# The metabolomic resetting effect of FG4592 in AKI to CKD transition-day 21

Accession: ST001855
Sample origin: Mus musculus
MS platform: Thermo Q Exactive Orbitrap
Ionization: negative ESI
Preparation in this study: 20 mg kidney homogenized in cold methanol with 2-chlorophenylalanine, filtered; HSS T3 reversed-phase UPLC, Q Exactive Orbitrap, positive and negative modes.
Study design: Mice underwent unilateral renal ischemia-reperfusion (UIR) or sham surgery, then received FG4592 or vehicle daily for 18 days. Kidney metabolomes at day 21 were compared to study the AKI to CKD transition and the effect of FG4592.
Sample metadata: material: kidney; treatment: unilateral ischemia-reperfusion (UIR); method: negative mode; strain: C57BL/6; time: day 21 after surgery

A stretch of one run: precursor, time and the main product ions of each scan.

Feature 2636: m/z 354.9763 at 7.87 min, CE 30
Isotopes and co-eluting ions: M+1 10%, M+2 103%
#m/z	I
221.919	999
281.956	979
135.084	956
124.108	928
203.173	887
146.020	810

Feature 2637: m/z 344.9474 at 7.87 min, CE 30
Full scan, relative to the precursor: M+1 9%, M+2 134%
#m/z	I
124.006	999
195.912	660
186.183	582
52.069	487

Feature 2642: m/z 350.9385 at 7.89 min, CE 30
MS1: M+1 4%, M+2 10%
#m/z	I
61.987	999
271.109	627
116.927	504
319.212	175
333.757	160
237.293	155
183.190	149
163.133	148
78.934	124

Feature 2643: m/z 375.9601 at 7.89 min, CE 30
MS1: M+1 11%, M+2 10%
#m/z	I
61.987	999

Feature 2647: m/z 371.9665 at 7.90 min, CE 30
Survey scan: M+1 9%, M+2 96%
#m/z	I
61.987	999

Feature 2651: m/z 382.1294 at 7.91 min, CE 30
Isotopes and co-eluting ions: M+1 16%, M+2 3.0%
#m/z	I
61.987	999

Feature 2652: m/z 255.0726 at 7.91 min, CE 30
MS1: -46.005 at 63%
#m/z	I
237.870	999
180.194	211
102.955	186

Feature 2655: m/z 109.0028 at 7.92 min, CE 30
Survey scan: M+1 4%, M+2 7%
#m/z	I
109.003	999
66.033	860
65.997	84
64.005	71
57.904	52

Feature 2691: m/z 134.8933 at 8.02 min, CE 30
#m/z	I
134.893	999
92.024	364
107.035	20
99.924	17
65.013	11

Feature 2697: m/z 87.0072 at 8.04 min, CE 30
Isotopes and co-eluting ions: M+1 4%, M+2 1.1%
#m/z	I
87.007	999
59.012	120
85.163	22
56.639	21
78.428	20
58.298	19
59.604	18
69.502	17
50.678	17

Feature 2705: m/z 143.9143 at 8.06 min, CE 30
#m/z	I
99.924	999
143.914	193
100.924	87
100.075	44
115.919	25
74.023	25
83.049	21
101.059	20

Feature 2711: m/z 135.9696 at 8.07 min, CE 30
#m/z	I
92.024	999
93.033	944
135.970	798
109.003	261
93.044	163
92.049	132
108.044	101
99.924	81
80.963	60
65.997	54
94.028	29
65.013	22

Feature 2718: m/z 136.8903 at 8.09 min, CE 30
#m/z	I
136.890	999
93.033	693
109.003	141
93.044	114
94.028	44
99.924	37
108.044	30
92.049	29

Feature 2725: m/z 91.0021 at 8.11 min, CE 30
#m/z	I
78.542	999
70.326	935
62.565	846

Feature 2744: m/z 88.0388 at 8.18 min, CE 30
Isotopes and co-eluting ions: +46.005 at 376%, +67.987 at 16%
#m/z	I
88.039	999
71.012	177
59.012	167

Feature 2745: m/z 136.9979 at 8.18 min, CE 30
#m/z	I
93.033	999
109.003	203
93.044	192
94.028	105
99.924	53
92.049	51
65.997	35
108.044	23

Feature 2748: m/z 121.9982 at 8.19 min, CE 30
#m/z	I
94.028	999
95.013	142
61.987	81
66.033	55
65.997	34

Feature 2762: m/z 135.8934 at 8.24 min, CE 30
#m/z	I
92.024	999
135.893	702
93.033	444
92.049	129
99.924	121
109.003	113
108.044	105
93.027	80
93.044	79
80.963	53
65.013	47

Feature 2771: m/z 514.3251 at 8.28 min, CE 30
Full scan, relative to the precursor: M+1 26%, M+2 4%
#m/z	I
61.987	999

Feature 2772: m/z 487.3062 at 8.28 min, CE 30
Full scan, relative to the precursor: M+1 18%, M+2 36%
#m/z	I
377.089	999
326.657	781
169.180	698
165.795	682
164.897	665
78.881	627

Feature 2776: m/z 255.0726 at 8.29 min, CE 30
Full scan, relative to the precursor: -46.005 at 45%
#m/z	I
237.870	999
219.844	324
74.023	254
65.927	197
134.091	195

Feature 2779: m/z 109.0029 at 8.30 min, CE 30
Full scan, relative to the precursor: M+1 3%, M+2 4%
#m/z	I
109.003	999
66.033	742
65.997	71
67.028	67

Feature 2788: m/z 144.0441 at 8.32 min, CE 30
#m/z	I
99.924	999
144.044	340
100.924	116
100.075	57
101.059	50
74.023	37
57.033	37
115.919	34
127.038	28
102.054	24
83.049	24
71.012	23

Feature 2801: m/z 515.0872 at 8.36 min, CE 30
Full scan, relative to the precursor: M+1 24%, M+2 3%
#m/z	I
435.131	999
273.078	907
61.987	231
436.137	175
515.087	153
274.081	46
56.994	21
463.497	20

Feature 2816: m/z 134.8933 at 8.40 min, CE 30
#m/z	I
134.893	999
92.024	284
107.035	17
99.924	16
65.013	10

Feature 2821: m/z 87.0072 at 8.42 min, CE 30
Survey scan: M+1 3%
#m/z	I
87.007	999
59.012	109
59.984	24
84.882	23

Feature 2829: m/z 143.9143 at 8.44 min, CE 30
#m/z	I
99.924	999
143.914	185
100.924	84
100.075	43
101.059	35
115.919	34
74.023	32
57.033	22
102.054	21

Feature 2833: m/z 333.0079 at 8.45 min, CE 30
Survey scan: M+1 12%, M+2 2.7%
#m/z	I
253.051	999
154.946	560
333.008	222
172.958	103
287.047	77
254.056	35
155.946	29
79.956	29

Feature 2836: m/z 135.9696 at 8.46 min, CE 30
#m/z	I
92.024	999
93.033	949
135.970	886
93.044	219
109.003	210
92.049	128
99.924	117
108.044	116
80.963	64
65.013	53
94.028	29
105.959	22
65.997	22
79.955	21

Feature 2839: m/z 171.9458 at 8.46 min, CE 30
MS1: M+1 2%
#m/z	I
171.946	999
115.919	891
154.946	633
99.924	390
130.086	242
74.023	154
127.075	130
127.111	128
111.080	126
116.919	117
93.033	41
134.864	41
144.044	41
85.028	31
103.039	30
83.048	29
59.012	26
95.960	26
59.076	22

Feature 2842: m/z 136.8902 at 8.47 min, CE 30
#m/z	I
136.890	999
93.033	516
109.003	137
93.044	110
94.028	31
92.049	25
65.997	21
108.044	21
80.963	11

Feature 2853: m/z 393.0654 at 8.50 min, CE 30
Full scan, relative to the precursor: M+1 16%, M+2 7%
#m/z	I
313.109	999
393.066	619
123.044	190
314.112	52
126.006	34
138.005	32
55.065	25

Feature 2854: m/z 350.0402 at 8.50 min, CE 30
#m/z	I
61.987	999
269.046	105
116.927	94
271.063	31
135.090	23
219.259	22
80.995	22
109.139	21

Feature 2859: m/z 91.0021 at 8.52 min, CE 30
#m/z	I
71.030	999
65.897	990

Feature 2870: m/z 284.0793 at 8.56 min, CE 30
#m/z	I
241.073	999
270.054	326
165.989	81
284.080	75
241.098	39
242.077	26
61.986	25
72.890	21
107.011	20

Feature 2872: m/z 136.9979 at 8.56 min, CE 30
#m/z	I
93.033	999
109.003	230
93.044	142
94.028	87
92.049	45
108.044	37
99.924	34

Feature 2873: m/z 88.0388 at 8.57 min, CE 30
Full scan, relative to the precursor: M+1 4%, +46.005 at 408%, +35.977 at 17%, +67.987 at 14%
#m/z	I
88.039	999
71.012	132
59.012	128
60.991	12
80.901	10

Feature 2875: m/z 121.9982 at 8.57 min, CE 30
#m/z	I
94.028	999
95.012	145
61.987	89
66.033	84
95.031	23

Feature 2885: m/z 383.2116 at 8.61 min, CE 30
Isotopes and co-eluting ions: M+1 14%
#m/z	I
383.211	999
94.979	20
307.182	12
255.090	11

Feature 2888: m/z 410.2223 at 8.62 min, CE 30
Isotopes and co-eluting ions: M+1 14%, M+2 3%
#m/z	I
410.223	999
124.006	19
61.986	16
194.080	12
348.798	12
54.898	11
87.062	10

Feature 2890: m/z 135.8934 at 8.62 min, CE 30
#m/z	I
92.024	999
135.893	750
93.033	455
109.003	167
92.049	96
99.924	93
93.044	85
108.044	77
80.963	75
93.027	69
65.013	24

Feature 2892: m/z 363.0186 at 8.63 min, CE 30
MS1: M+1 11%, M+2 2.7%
#m/z	I
283.062	999
268.039	138
158.977	118
284.065	106

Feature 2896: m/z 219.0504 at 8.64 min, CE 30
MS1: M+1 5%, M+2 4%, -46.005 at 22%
#m/z	I
88.039	999
172.957	337
146.081	334
154.946	256
188.227	171
216.811	150
139.058	146
125.892	145

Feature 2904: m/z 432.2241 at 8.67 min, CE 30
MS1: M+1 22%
#m/z	I
61.987	999
92.670	32
92.676	23

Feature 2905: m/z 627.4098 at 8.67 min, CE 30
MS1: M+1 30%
#m/z	I
61.987	999

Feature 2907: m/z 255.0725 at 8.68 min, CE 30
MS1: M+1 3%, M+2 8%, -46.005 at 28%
#m/z	I
219.846	999
220.873	506
237.219	436

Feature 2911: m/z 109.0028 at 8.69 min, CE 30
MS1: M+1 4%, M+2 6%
#m/z	I
109.003	999
66.033	663
67.028	86
65.997	58
55.949	43

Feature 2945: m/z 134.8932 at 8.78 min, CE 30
#m/z	I
134.893	999
92.024	242
99.924	20
107.035	11
65.013	8

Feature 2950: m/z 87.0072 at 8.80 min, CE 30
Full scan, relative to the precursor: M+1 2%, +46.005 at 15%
#m/z	I
87.007	999
59.012	100
71.012	23

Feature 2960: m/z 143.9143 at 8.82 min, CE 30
#m/z	I
99.924	999
143.914	197
100.924	79
100.075	53
101.059	48
115.919	40
83.048	32
74.023	29
57.033	27
102.055	27

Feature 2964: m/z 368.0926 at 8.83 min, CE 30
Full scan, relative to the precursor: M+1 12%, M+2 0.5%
#m/z	I
61.987	999
207.102	192
163.112	129
245.191	123
289.182	77
351.219	69
333.208	69
315.197	67
83.049	65
205.159	58
307.193	54
263.203	41
143.070	34
233.118	30
145.049	29
113.096	26
187.148	26
123.080	26
325.203	25
189.128	24
121.064	21
